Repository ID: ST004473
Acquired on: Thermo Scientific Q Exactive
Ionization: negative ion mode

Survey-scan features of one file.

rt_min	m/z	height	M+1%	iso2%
10.97	258.083	9.7e4	-	-
10.97	116.094	6.7e4	-	-
10.97	262.028	5.0e4	-	-
10.97	116.050	4.8e4	-	-
10.97	80.012	4.8e4	-	-
10.97	156.005	4.7e4	-	-
10.99	222.016	6.6e4	-	-
10.99	225.052	5.0e4	-	-
10.99	137.027	3.8e4	-	-
10.99	259.119	3.8e4	-	-
11.01	155.083	1.3e5	-	-
11.01	211.000	9.5e4	-	-
11.01	117.035	8.8e4	-	-
11.01	122.022	8.6e4	-	-
11.01	166.014	8.5e4	-	-
11.01	179.990	4.0e4	-	-
11.04	157.098	8.4e4	-	-
11.06	172.958	4.4e5	-	-
11.06	87.045	3.7e5	-	-
11.06	112.052	2.9e5	-	-
11.06	138.020	2.6e5	-	-
11.06	183.005	1.1e5	-	-
11.06	95.010	6.8e4	-	-
11.06	182.988	5.9e4	-	-
11.06	250.145	5.6e4	-	-
11.06	201.077	5.2e4	-	-
11.06	244.906	4.2e4	-	-
11.09	76.970	4.0e5	-	-
11.09	109.041	1.2e5	-	-
11.09	132.057	5.0e4	-	-
11.09	173.957	5.0e4	-	-
11.09	105.046	4.5e4	-	-
11.09	91.030	4.3e4	-	-
11.09	124.052	4.1e4	-	-
11.09	206.950	3.8e4	-	-
11.11	131.035	3.0e5	-	-
11.13	100.986	1.2e5	-	-
11.13	101.981	5.1e4	-	-
11.16	95.010	6.2e4	-	-
11.16	204.913	5.8e4	-	-
11.18	154.947	2.6e5	-	-
11.18	130.040	1.2e5	-	-
11.18	94.951	5.9e4	-	-
11.18	180.926	4.7e4	-	-
11.20	144.975	8.7e4	-	-
11.20	143.991	7.5e4	-	-
11.23	181.009	3.2e5	5	-
11.23	162.960	3.0e5	-	-
11.23	204.971	2.1e5	-	-
11.23	130.135	1.4e5	-	-
11.23	246.981	9.7e4	-	-
11.23	115.007	5.1e4	-	-
11.25	188.939	1.9e5	-	-
11.25	228.932	1.9e5	-	-
11.25	270.942	9.3e4	-	-
11.25	294.904	6.8e4	-	-
11.25	286.974	5.1e4	-	-
11.25	310.935	3.9e4	-	-
11.28	145.051	1.3e5	-	-
11.28	207.945	3.9e4	-	-
11.28	96.985	3.9e4	-	-
11.30	134.895	3.8e5	-	-
11.30	135.895	3.8e4	-	-
11.32	136.892	1.4e5	-	-
11.35	236.953	8.2e4	-	-
11.35	195.906	7.5e4	-	-
11.37	225.027	3.9e4	-	-
11.40	131.044	2.8e5	-	-
11.40	360.128	8.1e4	-	-
11.40	120.987	6.3e4	-	-
11.40	283.998	5.3e4	-	-
11.40	283.007	4.0e4	-	-
11.40	242.052	3.9e4	-	-
11.44	475.133	1.4e5	-	-
11.44	116.032	9.4e4	-	-
11.44	248.196	7.3e4	-	-
11.44	283.053	4.2e4	-	-
11.44	85.018	4.1e4	-	-
11.47	359.125	3.8e5	-	-
11.47	145.030	3.7e5	-	-
11.47	130.060	1.3e5	-	-
11.47	381.107	4.6e4	-	-
11.47	110.976	4.1e4	-	-
11.49	94.039	1.7e5	-	-
11.49	371.387	9.8e4	-	-
11.49	145.003	8.5e4	-	-
11.49	184.152	8.5e4	-	-
11.49	116.969	4.2e4	-	-
11.51	74.003	4.5e5	-	-
11.51	76.039	3.6e5	-	-
11.51	118.000	3.2e5	-	-
11.51	219.010	1.6e5	-	-
11.51	131.035	1.4e5	-	-
11.51	249.069	1.1e5	-	-
11.51	135.030	7.4e4	-	-
11.51	144.027	3.9e4	-	-
11.54	207.058	2.6e5	-	-
11.54	158.034	1.7e5	-	-
11.54	114.934	1.5e5	-	-
11.54	220.948	1.5e5	-	-
11.54	130.040	1.2e5	-	-
11.54	269.059	9.5e4	-	-
11.54	140.963	9.4e4	-	-
11.54	288.054	7.2e4	-	-
11.54	218.006	7.1e4	-	-
11.54	185.113	6.6e4	-	-
11.54	301.152	6.0e4	-	-
11.54	331.097	4.8e4	-	-
11.54	154.001	4.6e4	-	-
11.54	187.041	4.5e4	-	-
11.54	232.013	4.4e4	-	-
11.54	207.031	4.2e4	-	-
11.54	138.067	4.0e4	-	-
11.54	200.087	4.0e4	-	-
11.56	156.027	4.1e5	-	-
11.56	106.041	2.4e5	-	-
11.56	311.169	1.2e5	-	-
11.56	130.135	1.1e5	-	-
11.56	327.088	1.0e5	-	-
11.56	413.116	8.2e4	-	-
11.56	339.200	7.7e4	-	-
11.56	95.976	7.6e4	-	-
11.56	287.090	7.6e4	-	-
11.56	266.076	7.2e4	-	-
11.56	120.987	6.8e4	-	-
11.56	461.149	5.8e4	-	-
11.56	303.012	5.6e4	-	-
11.56	222.943	5.2e4	-	-
11.56	71.032	5.1e4	-	-
11.56	101.013	5.1e4	-	-
11.56	453.150	4.3e4	-	-
11.58	357.109	2.2e5	28	-
11.58	158.939	1.7e5	-	-
11.58	367.154	1.1e5	-	-
11.58	215.033	7.9e4	-	-
11.58	225.054	7.4e4	-	-
11.58	543.192	7.3e4	-	-
11.58	133.051	6.5e4	-	-
11.58	223.156	5.9e4	-	-
11.58	328.104	5.5e4	-	-
11.58	172.142	5.2e4	-	-
11.58	136.991	4.9e4	-	-
11.58	455.142	4.6e4	-	-
11.60	243.091	2.2e5	-	-
11.60	174.037	1.9e5	-	-
11.60	221.157	1.6e5	-	-
11.60	248.197	7.0e4	-	-
11.60	372.122	4.3e4	-	-
11.63	123.004	2.9e5	-	-
11.63	110.045	2.8e5	-	-
11.63	166.996	2.6e5	-	-
11.63	378.909	2.4e5	-	-
11.63	105.003	2.3e5	-	-
11.63	370.930	2.2e5	-	-
11.63	148.997	1.8e5	-	-
11.63	182.066	1.3e5	-	-
11.63	113.055	1.0e5	-	-
11.63	259.077	5.6e4	-	-
11.63	76.012	4.5e4	-	-
11.65	103.022	4.5e5	-	-
11.65	118.000	4.2e5	-	-
11.65	118.082	3.9e5	-	-
11.65	123.091	2.7e5	-	-
11.65	379.379	2.4e5	-	-
11.65	167.134	2.4e5	-	-
11.65	88.040	2.3e5	-	-
11.65	105.072	2.2e5	-	-
11.65	205.051	2.2e5	25	-
11.65	113.024	2.1e5	-	-
11.65	91.059	2.0e5	-	-
11.65	149.112	1.6e5	-	-
11.65	89.015	1.4e5	-	-
11.65	116.111	1.1e5	-	-
11.65	251.048	9.2e4	-	-
11.65	343.065	8.2e4	-	-
11.65	195.051	8.1e4	-	-
11.65	136.001	7.0e4	-	-
11.65	89.991	6.4e4	-	-
11.65	308.129	6.4e4	-	-
11.65	303.159	5.5e4	-	-
11.65	335.057	5.4e4	-	-
11.67	239.077	4.5e5	8	-
11.67	222.046	3.8e5	-	-
11.67	211.073	3.1e5	-	-
11.67	94.039	3.0e5	-	-
11.67	453.163	2.6e5	-	-
11.67	201.071	2.5e5	-	-
11.67	371.388	2.4e5	-	-
11.67	134.047	2.2e5	-	-
11.67	86.051	1.7e5	-	-
11.67	380.146	1.4e5	-	-
11.67	143.035	1.2e5	-	-
11.67	116.034	1.2e5	-	-
11.67	156.067	1.0e5	-	-
11.67	165.059	9.4e4	-	-
11.67	350.155	8.3e4	-	-
11.67	372.160	7.2e4	-	-
11.67	103.031	6.6e4	-	-
11.67	244.216	6.2e4	-	-
11.67	121.042	5.6e4	-	-
11.67	378.381	5.0e4	-	-
11.70	186.080	4.4e5	-	-
11.70	135.048	3.9e5	-	-
11.70	117.033	3.7e5	-	-
11.70	316.171	2.4e5	-	-
11.70	186.077	2.3e5	-	-
11.70	232.077	1.8e5	-	-
11.70	278.118	1.7e5	-	-
11.70	151.059	1.5e5	-	-
11.70	376.142	1.3e5	-	-
11.70	343.074	1.0e5	-	-
11.70	334.127	9.6e4	-	-
11.70	116.026	8.8e4	-	-
11.70	326.097	8.6e4	-	-
11.70	230.078	7.8e4	-	-
11.70	219.046	6.8e4	-	-
11.70	397.156	6.8e4	-	-
11.70	353.149	5.8e4	-	-
11.70	261.092	5.6e4	-	-
11.70	307.113	5.5e4	-	-
11.70	513.183	5.0e4	-	-
11.72	309.132	4.5e5	-	-
11.72	564.233	4.3e5	-	-
11.72	393.142	4.1e5	-	-
11.72	373.126	4.0e5	7	-
11.72	369.153	3.9e5	-	-
11.72	102.046	3.6e5	-	-
11.72	120.057	3.3e5	-	-
11.72	153.059	3.1e5	-	-
11.72	365.140	2.5e5	-	-
11.72	370.933	2.3e5	-	-
11.72	317.118	2.0e5	-	-
11.72	219.010	2.0e5	-	-
11.72	430.177	1.6e5	-	-
11.72	130.041	1.4e5	-	-
11.72	228.082	1.1e5	-	-
11.72	99.009	1.1e5	-	-
11.72	372.129	9.8e4	-	-
11.72	152.056	9.1e4	-	-
11.72	114.020	8.0e4	-	-
11.72	210.076	7.6e4	-	-
11.72	128.005	7.5e4	-	-
11.72	275.108	7.4e4	-	-
11.72	134.036	6.9e4	-	-
11.72	186.052	6.2e4	-	-
11.74	118.083	4.1e5	-	-
11.74	377.139	3.7e5	-	-
11.74	123.092	3.1e5	-	-
11.74	166.997	2.7e5	-	-
11.74	379.383	2.6e5	-	-
11.74	77.015	2.5e5	-	-
11.74	105.072	2.4e5	-	-
11.74	71.013	2.3e5	-	-
11.74	104.062	2.3e5	-	-
11.74	223.057	2.1e5	-	-
11.74	371.390	2.0e5	-	-
11.74	99.027	1.8e5	-	-
11.74	433.160	1.7e5	-	-
11.74	221.159	1.5e5	-	-
11.74	148.997	1.3e5	-	-
11.74	90.028	1.2e5	-	-
11.74	325.184	1.1e5	-	-
11.74	121.033	1.1e5	-	-
11.74	365.147	9.6e4	-	-
11.74	619.244	9.4e4	-	-
11.74	265.148	9.0e4	-	-
11.74	331.114	8.6e4	-	-
11.74	136.024	8.5e4	-	-
11.74	297.153	8.0e4	-	-
11.74	147.048	6.9e4	-	-
11.74	193.062	5.5e4	-	-
11.74	89.070	5.3e4	-	-
11.74	376.135	5.3e4	-	-
11.74	248.197	5.1e4	-	-
11.74	377.909	4.8e4	-	-
11.74	167.997	4.8e4	-	-
11.77	161.045	1.6e5	-	-
11.77	232.085	8.0e4	-	-
11.77	138.056	6.9e4	-	-
11.77	392.139	6.6e4	-	-
11.77	255.090	6.4e4	-	-
11.77	93.039	6.3e4	-	-
11.77	378.385	6.0e4	-	-
11.77	559.209	5.6e4	-	-
11.77	101.013	5.0e4	-	-
11.77	283.053	4.6e4	-	-
11.79	378.911	2.8e5	-	-
11.79	116.032	1.5e5	-	-
11.79	563.230	1.3e5	-	-
11.79	220.949	1.3e5	-	-
11.79	144.045	1.0e5	-	-
11.79	183.060	8.4e4	-	-
11.79	377.915	6.4e4	-	-
11.79	247.948	6.2e4	-	-
11.79	316.121	4.7e4	-	-
11.79	379.064	4.5e4	-	-
11.79	89.992	4.4e4	-	-
11.79	137.028	3.8e4	-	-
11.81	452.159	4.7e4	-	-
11.81	305.023	4.6e4	-	-
11.81	144.030	4.2e4	-	-
11.84	262.123	1.5e5	-	-
11.84	140.963	9.0e4	-	-
11.84	322.144	7.3e4	-	-
11.84	269.086	6.2e4	-	-
11.84	166.051	5.9e4	-	-
11.84	331.097	5.5e4	-	-
11.84	145.087	4.2e4	-	-
11.86	112.052	3.2e5	-	-
11.86	289.050	2.3e5	-	-
11.86	148.044	1.9e5	-	-
11.86	226.083	1.3e5	-	-
11.86	417.322	1.2e5	-	-
11.86	114.056	1.0e5	-	-
11.86	293.176	7.7e4	-	-
11.86	165.050	6.1e4	-	-
11.86	152.047	4.7e4	-	-
11.88	244.113	4.1e5	-	-
11.88	74.003	1.3e5	-	-
11.88	212.068	5.5e4	-	-
11.88	243.082	4.4e4	-	-
11.88	211.000	4.3e4	-	-
11.91	377.130	5.7e4	-	-
11.91	114.992	3.9e4	-	-
11.93	184.997	2.4e5	-	-
11.93	140.964	8.3e4	-	-
11.93	244.976	7.1e4	-	-
11.93	248.198	4.6e4	-	-
11.93	283.998	4.6e4	-	-
11.93	225.027	3.9e4	-	-
11.95	130.135	9.6e4	-	-
11.95	141.071	9.0e4	-	-
11.95	367.027	5.9e4	-	-
11.95	148.952	3.9e4	-	-
11.98	141.070	9.2e4	-	-
11.98	141.092	4.4e4	-	-
12.00	116.031	6.6e4	-	-
12.03	102.056	9.9e4	-	-
12.05	103.040	1.7e5	-	-
12.05	95.010	4.4e4	-	-
12.08	130.040	8.5e4	-	-
12.10	140.963	9.1e4	-	-
12.10	160.025	5.9e4	-	-
12.10	94.951	5.5e4	-	-
12.10	74.016	5.4e4	-	-
12.15	176.984	6.2e4	-	-
12.20	135.895	3.8e5	-	-
12.20	96.970	3.3e5	-	-
12.20	132.900	1.7e5	-	-
12.20	116.972	1.5e5	-	-
12.20	208.935	1.2e5	-	-
12.20	98.967	1.1e5	-	-
12.20	119.947	8.8e4	-	-
12.20	285.121	6.1e4	-	-
12.20	118.969	5.1e4	-	-
12.22	162.068	8.7e4	-	-
12.39	115.051	3.0e5	-	-
12.44	182.989	3.9e4	-	-
12.47	97.041	4.5e4	-	-
12.49	186.104	4.7e4	-	-
12.52	198.954	4.7e4	-	-
12.59	112.937	9.2e4	-	-
12.62	144.975	6.5e4	-	-
12.64	143.991	7.9e4	-	-
12.69	294.904	5.4e4	-	-
12.71	162.960	2.7e5	-	-
12.71	246.981	1.2e5	-	-
12.71	123.989	6.1e4	-	-
12.71	193.035	6.0e4	-	-
12.71	332.112	4.5e4	-	-
12.71	101.981	4.4e4	-	-
12.74	181.009	3.5e5	4	-
12.74	204.971	2.5e5	-	-
12.74	228.932	1.8e5	-	-
12.74	188.939	1.6e5	-	-
12.74	100.986	1.0e5	-	-
12.74	286.974	6.7e4	-	-
12.76	154.947	2.7e5	-	-
12.76	223.020	1.1e5	-	-
12.76	270.943	1.0e5	-	-
12.76	159.015	7.0e4	-	-
12.76	204.913	5.5e4	-	-
12.76	206.950	3.9e4	-	-
12.79	140.963	1.0e5	-	-
12.79	94.951	5.6e4	-	-
12.79	173.957	4.9e4	-	-
12.79	328.984	4.3e4	-	-
12.79	256.996	3.8e4	-	-
12.81	196.994	1.2e5	-	-
12.81	232.979	5.9e4	-	-
12.86	245.997	1.1e5	-	-
12.89	246.042	9.7e4	-	-
12.89	262.028	4.2e4	-	-
12.91	272.108	2.7e5	-	-
12.91	88.040	1.8e5	-	-
12.91	174.008	9.3e4	-	-
12.91	350.122	4.9e4	-	-
12.91	249.016	4.8e4	-	-
12.91	91.050	4.6e4	-	-
12.93	118.011	2.5e5	-	-
